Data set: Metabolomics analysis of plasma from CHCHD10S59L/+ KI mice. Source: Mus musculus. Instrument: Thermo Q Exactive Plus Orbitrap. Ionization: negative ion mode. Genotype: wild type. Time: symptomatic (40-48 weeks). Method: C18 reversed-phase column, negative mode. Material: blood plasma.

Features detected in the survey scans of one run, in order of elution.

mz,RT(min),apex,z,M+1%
228.160,11.57,2.8e5,-,-
259.192,11.57,1.8e5,-,-
326.234,11.57,5.0e5,1,21
349.203,11.57,4.7e5,-,-
115.907,11.57,1.6e5,-,-
373.203,11.58,1.8e5,-,-
251.129,11.58,1.7e5,-,-
324.143,11.58,1.5e5,-,-
227.165,11.58,1.0e6,1,17
117.918,11.58,7.9e5,-,-
169.123,11.58,1.7e5,-,-
187.133,11.59,8.3e5,1,11
323.223,11.59,3.4e5,1,23
409.222,11.59,2.6e5,1,20
352.250,11.59,2.4e5,1,28
303.218,11.60,2.4e5,1,22
338.196,11.60,4.6e5,-,-
201.149,11.60,4.2e5,1,16
157.086,11.60,4.2e5,-,-
118.926,11.60,3.2e5,-,-
297.169,11.61,1.6e5,-,-
333.208,11.61,6.1e5,1,26
229.181,11.62,7.7e5,-,-
387.240,11.62,6.6e5,-,-
354.229,11.62,4.7e5,-,-
213.149,11.62,9.4e5,1,15
407.281,11.62,3.3e5,1,28
290.140,11.62,2.5e5,-,-
475.269,11.62,3.9e5,1,27
118.926,11.62,3.0e5,-,-
283.156,11.62,1.9e5,-,-
401.195,11.62,1.8e5,1,31
167.143,11.62,1.6e5,-,-
315.197,11.63,3.2e5,1,25
383.245,11.63,2.2e5,-,-
351.180,11.63,5.7e5,1,18
249.150,11.64,1.5e5,-,-
451.271,11.64,7.5e5,1,25
419.167,11.64,1.5e5,-,-
117.918,11.65,8.4e5,-,-
389.255,11.65,2.9e5,-,-
511.249,11.65,3.3e5,1,24
342.229,11.65,3.0e5,-,-
473.253,11.65,1.7e5,1,31
395.206,11.66,3.2e5,-,-
293.213,11.66,2.4e5,1,22
312.227,11.66,2.0e5,-,-
245.176,11.66,1.8e5,-,-
492.355,11.66,1.6e5,1,30
379.211,11.66,2.4e5,1,22
375.180,11.66,1.9e5,-,-
307.192,11.66,7.7e5,1,18
281.138,11.66,1.9e5,-,-
208.098,11.67,1.8e5,-,-
237.150,11.67,1.7e5,-,-
421.222,11.68,3.2e5,1,30
197.118,11.68,2.0e5,-,-
254.177,11.68,1.6e5,-,-
225.150,11.69,3.7e5,1,15
100.932,11.69,2.6e5,-,-
118.926,11.70,3.0e5,-,-
344.253,11.70,2.6e5,-,-
117.918,11.71,7.8e5,-,-
273.208,11.71,7.0e5,1,16
241.145,11.71,3.8e5,-,-
411.238,11.71,3.3e5,1,26
282.208,11.71,1.9e5,-,-
351.218,11.72,8.5e5,1,20
316.250,11.72,1.1e6,1,20
357.208,11.72,2.2e5,1,27
419.206,11.72,1.8e5,-,-
554.311,11.72,1.6e5,1,28
343.260,11.73,1.8e5,-,-
491.044,11.73,1.7e5,-,-
423.057,11.73,1.6e5,-,-
225.111,11.73,1.5e5,-,-
257.049,11.73,9.1e5,-,-
286.052,11.73,3.3e5,-,-
118.926,11.73,3.1e5,-,-
313.203,11.73,2.3e5,-,-
193.087,11.74,1.7e5,-,-
342.229,11.74,2.9e5,1,26
499.172,11.75,5.6e5,1,22
421.156,11.75,4.3e5,1,25
517.131,11.75,2.4e5,1,37
117.918,11.76,7.8e5,-,-
511.249,11.76,2.9e5,1,51
315.218,11.76,2.2e5,-,-
351.180,11.76,4.2e5,1,20
256.192,11.76,3.4e5,-,-
118.926,11.76,3.3e5,-,-
354.229,11.77,3.5e5,-,-
339.218,11.77,3.9e5,-,-
249.150,11.77,2.4e5,1,15
323.223,11.78,2.7e5,1,18
381.193,11.78,1.9e5,-,-
365.195,11.79,5.6e5,-,-
347.146,11.79,4.0e5,1,23
415.133,11.80,1.9e5,-,-
117.918,11.80,7.6e5,-,-
455.275,11.80,4.8e5,1,29
523.262,11.80,2.3e5,1,22
269.176,11.80,2.0e5,1,23
293.176,11.80,1.7e5,-,-
118.926,11.82,3.6e5,-,-
283.192,11.82,1.9e5,1,19
117.918,11.83,8.2e5,-,-
556.327,11.84,1.6e5,1,30
117.918,11.86,8.1e5,-,-
373.260,11.86,1.5e5,-,-
340.250,11.88,1.5e5,-,-
279.160,11.89,4.0e5,1,19
241.181,11.89,7.9e5,1,16
355.211,11.89,6.4e5,1,18
253.181,11.89,1.9e5,-,-
646.298,11.89,1.7e5,-,-
118.926,11.90,3.1e5,-,-
423.199,11.90,2.2e5,1,22
197.118,11.90,2.2e5,-,-
379.224,11.90,1.8e5,1,28
377.195,11.91,4.3e5,1,20
377.234,11.91,2.4e5,1,40
375.218,11.91,2.2e5,-,-
578.311,11.91,1.0e6,1,29
311.185,11.91,5.7e5,1,17
169.086,11.91,2.1e5,-,-
433.183,11.92,6.1e5,1,25
349.203,11.92,3.0e5,1,22
501.170,11.92,2.5e5,1,29
379.172,11.92,2.3e5,1,18
533.349,11.93,1.8e5,-,-
487.344,11.93,3.1e5,1,30
342.229,11.94,2.6e5,-,-
117.918,11.94,7.9e5,-,-
648.314,11.95,2.1e5,1,53
283.153,11.95,2.9e5,1,13
201.149,11.97,4.8e5,-,-
348.232,11.97,1.9e5,-,-
117.918,11.97,7.9e5,-,-
301.239,11.97,3.4e5,1,17
270.208,11.98,2.6e5,1,15
253.145,11.99,3.2e5,-,-
132.922,12.00,7.7e5,-,-
450.287,12.00,2.9e5,1,29
250.112,12.00,2.2e5,-,-
328.222,12.00,1.9e5,-,-
509.169,12.00,1.5e5,-,-
279.160,12.01,2.7e5,1,19
417.229,12.01,2.3e5,1,29
447.199,12.02,9.1e5,1,22
327.218,12.02,6.2e5,-,-
515.186,12.02,3.2e5,1,27
391.138,12.02,3.7e5,-,-
307.153,12.02,3.4e5,1,21
441.181,12.02,2.2e5,-,-
439.166,12.02,1.7e5,-,-
355.211,12.02,6.5e5,1,25
445.183,12.02,5.2e5,1,27
241.181,12.02,3.5e5,1,22
423.199,12.02,2.1e5,1,31
583.174,12.02,1.7e5,-,-
117.918,12.03,8.7e5,-,-
513.170,12.03,2.1e5,-,-
209.118,12.03,2.2e5,-,-
115.907,12.03,1.7e5,-,-
227.165,12.04,2.9e5,-,-
359.245,12.04,2.7e5,1,26
359.208,12.04,2.2e5,1,23
146.960,12.05,5.8e5,-,-
118.926,12.05,3.2e5,-,-
437.292,12.05,1.6e5,-,-
285.208,12.06,3.3e5,1,18
304.192,12.07,2.4e5,-,-
283.192,12.07,3.1e5,1,24
211.134,12.08,2.8e5,-,-
298.157,12.08,2.2e5,-,-
361.161,12.09,3.4e5,1,22
373.203,12.09,2.9e5,1,26
341.234,12.09,3.9e5,1,20
381.227,12.09,2.2e5,-,-
429.149,12.09,1.6e5,-,-
293.174,12.10,1.0e6,1,18
279.197,12.10,2.6e5,1,21
367.192,12.10,6.7e5,1,29
384.276,12.10,2.0e5,1,22
255.070,12.10,1.6e5,-,-
280.983,12.10,1.6e5,-,-
340.250,12.11,6.1e5,1,23
604.327,12.11,2.0e5,1,41
344.980,12.12,1.8e5,-,-
381.240,12.12,4.5e5,1,26
118.926,12.14,3.0e5,-,-
117.918,12.14,8.4e5,-,-
345.133,12.14,3.0e5,1,24
441.316,12.14,2.9e5,-,-
405.229,12.14,2.7e5,1,32
441.250,12.15,2.8e5,1,31
543.256,12.16,2.2e5,1,34
453.287,12.16,9.8e5,1,26
475.269,12.16,5.6e5,1,25
229.145,12.16,2.4e5,-,-
114.933,12.17,5.7e5,-,-
333.208,12.17,1.9e5,-,-
221.155,12.18,2.9e5,1,13
298.979,12.18,2.0e5,-,-
310.239,12.18,1.6e5,-,-
383.242,12.18,5.2e5,1,29
115.907,12.18,1.6e5,-,-
451.230,12.18,1.8e5,-,-
325.239,12.19,2.1e5,1,21
146.960,12.19,5.8e5,-,-
335.185,12.19,1.6e5,-,-
357.229,12.20,1.0e6,1,20
117.918,12.20,8.4e5,-,-
379.211,12.20,3.1e5,1,21
201.113,12.20,2.4e5,-,-
255.197,12.20,8.7e5,1,19
582.343,12.20,4.3e5,1,30
320.187,12.20,1.9e5,-,-
373.203,12.20,1.7e5,1,28
301.239,12.21,4.7e5,1,21
119.034,12.21,3.3e5,-,-
194.924,12.21,2.3e5,-,-
114.989,12.21,1.8e5,-,-
415.271,12.21,4.6e5,1,26
377.195,12.21,2.3e5,-,-
117.918,12.22,8.1e5,-,-
483.363,12.22,2.2e5,-,-
337.200,12.22,1.7e5,1,24
269.213,12.22,7.8e5,1,19
257.213,12.22,1.0e6,1,22
325.200,12.22,1.9e5,1,23
176.960,12.22,1.8e5,-,-
447.162,12.23,2.4e5,-,-
457.333,12.24,2.6e5,1,33
507.198,12.25,4.9e5,1,30
575.186,12.25,3.1e5,1,29
553.205,12.25,2.3e5,1,39
171.102,12.25,5.1e5,-,-
100.925,12.25,2.9e5,-,-
241.181,12.26,4.8e5,-,-
117.918,12.27,8.5e5,-,-
596.335,12.28,1.7e5,1,48
256.192,12.29,2.9e5,1,17
249.032,12.29,2.3e5,-,-
293.213,12.30,4.9e5,1,26
229.181,12.30,3.8e5,1,17
403.211,12.30,2.6e5,-,-
365.141,12.30,1.6e5,-,-
335.223,12.30,9.1e5,1,22
291.197,12.31,4.0e5,1,18
359.224,12.31,2.0e5,1,33
117.918,12.31,9.5e5,-,-
371.245,12.33,8.7e5,1,26
357.229,12.33,7.5e5,1,22
215.165,12.33,2.7e5,-,-
393.227,12.33,2.5e5,1,29
379.211,12.33,2.1e5,-,-
279.197,12.33,2.0e5,1,32
117.918,12.33,8.4e5,-,-
439.211,12.33,3.8e5,1,24
301.239,12.34,4.8e5,1,23
295.228,12.34,3.7e5,-,-
118.926,12.36,3.2e5,-,-
311.180,12.36,2.1e5,-,-
525.321,12.37,1.6e5,1,41
393.250,12.38,5.9e5,1,22
383.242,12.38,5.3e5,1,20
457.333,12.38,3.6e5,1,32
255.197,12.38,2.8e5,-,-
512.269,12.38,2.8e5,1,32
451.230,12.38,2.0e5,-,-
503.339,12.38,1.7e5,1,33
313.239,12.38,5.6e5,-,-
344.281,12.39,4.9e5,1,27
513.137,12.39,2.1e5,-,-
90.932,12.39,4.1e5,-,-
337.200,12.39,2.4e5,-,-
340.250,12.40,4.1e5,1,20
330.221,12.40,2.2e5,-,-
307.190,12.40,1.0e6,1,16
313.182,12.40,5.1e5,1,25
375.177,12.40,3.5e5,1,20
337.239,12.40,3.4e5,1,31
381.169,12.40,3.0e5,1,27
117.918,12.41,9.4e5,-,-
100.925,12.41,3.2e5,-,-
443.165,12.41,1.6e5,-,-
310.239,12.42,2.6e5,-,-
543.261,12.42,2.0e5,-,-
485.217,12.43,3.9e5,1,26
378.166,12.43,2.3e5,-,-
555.216,12.44,2.6e5,1,35
291.161,12.45,5.1e5,1,21
385.200,12.45,2.9e5,1,30
117.918,12.45,1.0e6,-,-
445.150,12.45,4.1e5,-,-
405.229,12.46,1.8e5,1,32
323.223,12.46,5.7e5,1,21
267.197,12.46,4.8e5,1,21
118.926,12.46,3.5e5,-,-
100.925,12.46,2.9e5,-,-
483.306,12.47,2.6e5,-,-
464.879,12.47,1.7e5,-,-
393.227,12.49,8.4e5,1,26
339.216,12.49,5.4e5,1,27
399.218,12.49,4.8e5,1,30
312.255,12.49,3.3e5,1,21
461.214,12.49,2.7e5,1,25
407.204,12.49,2.1e5,1,33
369.229,12.49,1.9e5,1,22
340.250,12.50,1.6e5,-,-
114.989,12.51,1.7e5,-,-
260.917,12.51,2.5e5,-,-
241.145,12.51,1.8e5,-,-
114.933,12.52,5.7e5,-,-
309.102,12.52,2.4e5,1,20
226.966,12.52,4.3e5,-,-
330.900,12.52,1.7e5,-,-
223.110,12.52,1.5e5,-,-
255.197,12.54,1.8e5,-,-
243.160,12.55,2.1e5,-,-
443.302,12.55,2.0e5,1,28
281.213,12.55,2.0e5,-,-
117.918,12.55,1.0e6,-,-
582.273,12.55,4.2e5,-,-
650.261,12.55,1.7e5,-,-
515.288,12.55,8.3e5,-,-
493.174,12.56,1.6e5,-,-
431.203,12.57,6.9e5,1,25
297.208,12.57,3.4e5,1,24
425.187,12.57,1.8e5,-,-
499.191,12.57,3.0e5,1,26
267.197,12.57,2.9e5,1,23
407.242,12.57,2.1e5,1,33
423.171,12.57,1.5e5,-,-
323.223,12.58,4.7e5,1,25
337.239,12.58,2.0e5,-,-
117.918,12.59,9.1e5,-,-
385.260,12.59,8.3e5,1,25
582.342,12.59,4.1e5,1,33
243.947,12.61,1.9e5,-,-
499.232,12.62,1.6e5,-,-
361.200,12.62,8.3e5,1,22
431.244,12.62,7.2e5,1,20
429.188,12.63,4.2e5,1,23
279.128,12.63,2.9e5,-,-
355.250,12.63,2.3e5,1,30
117.918,12.63,1.0e6,-,-
164.927,12.63,4.8e5,-,-
619.290,12.63,3.8e5,-,-
508.877,12.63,2.7e5,-,-
335.060,12.63,2.3e5,-,-
270.216,12.63,1.7e5,-,-
115.933,12.63,1.5e5,-,-
372.902,12.65,3.1e5,-,-
306.920,12.65,2.6e5,-,-
317.213,12.66,3.8e5,1,21
304.084,12.66,3.5e5,-,-
315.197,12.66,1.6e5,-,-
117.918,12.66,9.9e5,-,-
513.273,12.67,1.8e5,-,-
339.216,12.68,2.6e5,-,-
237.100,12.68,2.5e5,-,-
311.185,12.68,3.0e5,1,21
341.213,12.68,2.5e5,-,-
333.205,12.68,2.1e5,1,27
117.918,12.68,9.8e5,-,-
311.223,12.68,9.8e5,1,22
315.255,12.68,3.5e5,1,20
192.928,12.69,5.1e5,-,-
512.270,12.69,4.8e5,-,-
373.177,12.69,1.8e5,-,-
146.960,12.70,6.2e5,-,-
100.925,12.70,3.0e5,-,-
178.948,12.70,3.0e5,-,-
328.904,12.70,3.9e5,-,-
469.365,12.70,1.8e5,-,-
114.989,12.72,2.1e5,-,-
321.205,12.73,4.0e5,1,23
238.072,12.74,2.1e5,-,-
389.193,12.74,1.9e5,1,36
269.213,12.75,1.0e6,1,21
479.203,12.76,2.2e5,1,47
337.200,12.76,2.2e5,-,-
315.057,12.76,6.7e5,1,17
411.216,12.76,6.0e5,1,27
523.191,12.76,4.5e5,1,31
591.179,12.76,2.2e5,1,39
517.174,12.76,2.0e5,-,-
585.162,12.76,1.7e5,-,-
455.204,12.76,1.0e6,1,25
449.187,12.76,2.2e5,-,-
92.928,12.77,1.8e5,-,-
255.197,12.78,3.6e5,1,21
271.228,12.79,1.1e6,1,18
373.177,12.79,2.0e5,1,30
339.216,12.79,2.0e5,-,-
305.189,12.80,3.6e5,1,18
229.181,12.80,2.0e5,-,-
